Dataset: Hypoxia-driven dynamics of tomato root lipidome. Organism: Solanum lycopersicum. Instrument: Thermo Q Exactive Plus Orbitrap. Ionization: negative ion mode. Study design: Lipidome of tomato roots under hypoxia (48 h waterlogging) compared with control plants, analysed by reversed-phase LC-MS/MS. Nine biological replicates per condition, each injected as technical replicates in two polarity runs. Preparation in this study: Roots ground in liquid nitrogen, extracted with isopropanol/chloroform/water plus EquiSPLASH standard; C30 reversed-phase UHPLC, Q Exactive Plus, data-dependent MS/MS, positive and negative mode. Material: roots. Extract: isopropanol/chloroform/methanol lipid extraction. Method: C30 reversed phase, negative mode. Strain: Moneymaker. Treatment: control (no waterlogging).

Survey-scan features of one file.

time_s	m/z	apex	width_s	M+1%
1333	156.9800	3.7e5	14	-
1333	258.9007	3.4e5	13	-
1333	114.9327	2.9e5	16	-
1333	117.9177	2.6e5	8	-
1333	220.8770	2.1e5	34	-
1333	216.8791	1.7e5	50	-
1333	221.8783	1.3e5	20	-
1333	224.8798	1.2e5	49	-
1333	218.8774	1.1e5	19	-
1333	146.9265	1.0e5	18	-
1333	261.9142	9.8e4	56	-
1333	162.8924	9.0e4	22	-
1333	259.9006	7.5e4	9	-
1333	199.8504	6.7e4	19	-
1333	115.9150	6.2e4	14	-
1333	102.9305	5.9e4	10	-
1334	113.9249	4.3e5	20	-
1334	133.9223	3.5e5	20	-
1334	838.6306	1.8e5	7	51
1334	118.9255	1.6e5	8	-
1334	112.9800	1.5e5	3	-
1334	200.8582	1.2e5	16	-
1334	136.8904	1.1e5	12	-
1334	190.8875	9.0e4	20	-
1335	113.0227	1.6e5	6	-
1335	792.6338	1.4e5	5	59
1335	724.6465	2.7e5	6	50
1335	137.0232	9.4e4	136	-
1335	197.9625	8.8e4	40	-
1337	112.9801	1.4e5	5	-
1338	112.9803	9.4e4	8	-
1338	228.9054	1.0e5	56	-
1339	112.9810	9.4e4	4	-
1340	113.0235	1.1e5	2	-
1345	100.9321	1.3e5	2	-
1345	112.9453	8.1e4	9	-
1346	132.9222	3.0e5	4	-
1346	883.6671	1.6e5	8	59
1347	113.9875	2.5e5	6	-
1347	113.0228	1.1e5	5	-
1348	112.9802	8.7e4	9	-
1350	145.0494	1.5e5	2	-
1351	116.9195	2.4e5	5	-
1355	142.9278	2.2e5	5	-
1355	712.6464	2.0e5	7	41
1356	780.6339	1.1e5	7	44
1357	137.0232	9.8e4	141	-
1357	294.9503	7.9e4	28	-
1357	117.9235	6.2e4	4	-
1358	117.9177	2.1e5	5	-
1359	113.9875	5.0e5	14	-
1359	173.9253	1.2e5	28	-
1359	112.9800	1.4e5	14	-
1361	160.9728	2.4e5	29	-
1361	158.9675	6.1e4	10	-
1361	101.9400	9.9e4	27	-
1362	792.6339	3.2e5	8	-
1362	100.9245	2.7e5	2	-
1362	114.9327	2.7e5	9	-
1362	725.6499	2.7e5	9	33
1362	118.9351	1.1e5	27	-
1362	131.0701	5.7e4	72	-
1363	112.9457	1.6e5	8	-
1363	112.9804	1.6e5	12	-
1363	134.9205	8.9e4	12	-
1364	793.6372	1.6e5	7	-
1364	838.6237	1.4e5	9	72
1364	113.0218	9.0e4	5	-
1364	117.9177	2.6e5	6	-
1364	113.0230	1.8e5	12	-
1364	138.0184	1.6e5	54	-
1364	871.6671	8.5e4	10	59
1365	160.8915	6.0e4	11	-
1365	227.9815	5.8e4	27	-
1366	115.9236	6.3e4	17	-
1367	158.9679	5.7e4	26	-
1368	200.8582	1.6e5	21	-
1368	112.9803	1.4e5	12	-
1368	336.8557	8.8e4	21	-
1368	342.8550	6.8e4	27	-
1368	160.9900	6.6e4	24	-
1369	142.9278	4.7e5	24	-
1369	113.9249	4.6e5	26	-
1369	156.9800	4.0e5	28	-
1369	133.9223	3.8e5	18	12
1369	100.9245	3.1e5	11	8
1369	145.9301	3.1e5	27	-
1369	114.9327	2.8e5	18	-
1369	220.8770	2.6e5	23	-
1369	101.9323	2.6e5	26	6
1369	219.8782	2.2e5	24	-
1369	118.9255	1.7e5	26	-
1369	112.9448	1.6e5	8	-
1369	224.8798	1.4e5	24	-
1369	218.8774	1.4e5	24	-
1369	162.8924	1.2e5	24	-
1369	156.8938	7.6e4	22	-
1369	184.8890	7.3e4	22	-
1369	187.8880	7.2e4	22	-
1369	333.8560	6.1e4	21	-
